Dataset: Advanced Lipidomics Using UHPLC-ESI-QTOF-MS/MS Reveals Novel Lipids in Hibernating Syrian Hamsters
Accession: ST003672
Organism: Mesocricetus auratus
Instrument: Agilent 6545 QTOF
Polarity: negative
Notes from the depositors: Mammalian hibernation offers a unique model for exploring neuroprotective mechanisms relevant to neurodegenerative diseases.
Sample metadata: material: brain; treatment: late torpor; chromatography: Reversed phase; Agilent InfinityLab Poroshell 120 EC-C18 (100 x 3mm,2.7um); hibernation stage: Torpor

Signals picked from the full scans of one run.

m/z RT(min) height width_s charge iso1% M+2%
753.523 3.98 4.4e3 3 1 51 -
479.373 3.98 4.1e3 4 1 39 -
379.252 3.98 3.7e3 4 1 34 -
281.465 3.98 2.6e3 4 - - -
917.531 3.98 1.2e3 5 1 70 -
541.369 3.98 1.2e3 4 - - -
573.364 3.98 1.1e3 6 - - -
555.265 3.98 1.0e3 5 - - -
613.375 3.99 2.8e3 4 - - -
421.298 3.99 2.7e3 7 1 27 -
699.592 3.99 1.9e3 3 1 42 -
811.629 3.99 1.7e3 3 1 55 -
563.335 3.99 1.4e3 4 - - -
737.484 3.99 1.3e3 7 - - -
569.265 3.99 1.3e3 5 - - -
611.574 4.00 6.8e3 3 1 39 12
475.342 4.00 5.8e3 4 1 34 -
469.305 4.00 3.4e3 6 1 27 -
590.355 4.00 2.9e3 4 1 38 -
846.513 4.00 2.8e3 23 1 50 -
614.379 4.00 2.2e3 3 - - -
735.610 4.00 1.8e3 4 1 43 -
405.260 4.00 1.4e3 5 - - -
735.267 4.00 1.1e3 6 - - -
610.577 4.01 4.2e3 3 - - -
451.340 4.01 2.4e3 4 1 36 -
527.394 4.01 2.0e3 4 1 40 -
359.294 4.03 2.1e3 4 - - -
435.345 4.03 1.4e3 11 - - -
553.373 4.03 9.8e2 4 - - -
373.295 4.04 6.1e3 3 1 27 -
933.532 4.04 1.3e3 15 - - -
445.327 4.05 9.9e2 4 - - -
517.298 4.06 1.4e3 40 - - -
318.280 4.06 9.8e2 3 - - -
156.942 4.06 1.0e3 11 - - -
340.285 4.07 1.1e3 5 - - -
491.356 4.08 3.0e3 4 1 31 -
545.369 4.08 2.3e3 4 1 38 -
394.258 4.08 9.6e2 4 - - -
407.270 4.09 4.6e3 2 1 29 -
717.569 4.09 3.7e3 4 1 46 21
555.289 4.09 1.7e3 4 1 31 -
637.291 4.09 1.3e3 4 - - -
518.298 4.09 1.0e3 10 - - -
375.289 4.09 9.9e2 5 - - -
473.286 4.10 3.5e3 4 1 29 -
369.300 4.10 3.0e3 9 1 31 -
715.572 4.10 2.5e3 4 1 52 -
729.588 4.10 2.2e3 4 1 54 -
417.277 4.10 1.1e3 4 - - -
619.566 4.10 1.0e3 4 1 51 -
412.343 4.11 4.5e3 4 1 37 -
508.341 4.12 4.0e3 4 - - -
628.399 4.12 9.9e2 3 - - -
509.347 4.13 3.1e3 5 1 36 -
715.455 4.13 1.3e3 6 1 50 -
850.580 4.14 2.5e3 5 1 45 -
715.973 4.14 1.5e3 45 - - -
468.281 4.15 3.6e3 17 - - -
844.498 4.15 2.8e3 4 - - -
359.295 4.15 1.9e3 3 - - -
265.253 4.15 1.4e3 4 - - -
429.302 4.16 1.3e3 4 - - -
461.333 4.17 1.1e3 12 - - -
455.279 4.17 9.5e2 12 - - -
667.587 4.18 3.5e3 4 1 38 22
419.262 4.18 2.0e3 4 - - -
534.356 4.19 7.1e3 3 1 48 13
403.304 4.19 6.7e3 4 1 33 41
495.367 4.19 6.1e3 7 1 34 10
423.309 4.19 3.9e3 4 - - -
425.305 4.19 3.7e3 4 1 28 -
424.311 4.19 2.0e3 4 - - -
437.273 4.19 1.7e3 5 1 31 42
402.307 4.19 1.7e3 4 - - -
763.607 4.19 1.5e3 3 - - -
616.359 4.19 1.3e3 3 1 39 -
550.351 4.20 1.3e3 3 1 38 -
143.991 4.20 1.0e3 17 - - -
435.345 4.21 1.3e3 6 - - -
827.493 4.21 9.7e2 13 - - -
559.383 4.21 1.3e3 6 1 45 -
684.423 4.22 1.4e3 3 1 36 -
503.358 4.23 1.4e3 4 1 45 -
355.321 4.24 3.8e3 5 1 28 -
521.274 4.24 2.2e3 17 1 32 -
465.356 4.24 9.7e2 4 - - -
297.279 4.25 7.9e3 5 1 21 -
112.985 4.25 6.8e3 17 - - -
415.319 4.25 5.0e3 4 1 31 -
501.343 4.25 1.8e3 5 1 35 -
699.591 4.25 1.1e3 2 - - -
453.295 4.25 1.0e3 3 - - -
468.281 4.26 4.1e3 6 - - -
383.316 4.26 1.8e3 44 - - -
470.310 4.26 1.6e3 11 - - -
519.284 4.26 1.6e3 5 - - -
496.328 4.26 1.1e3 4 - - -
340.285 4.26 1.9e3 3 - - -
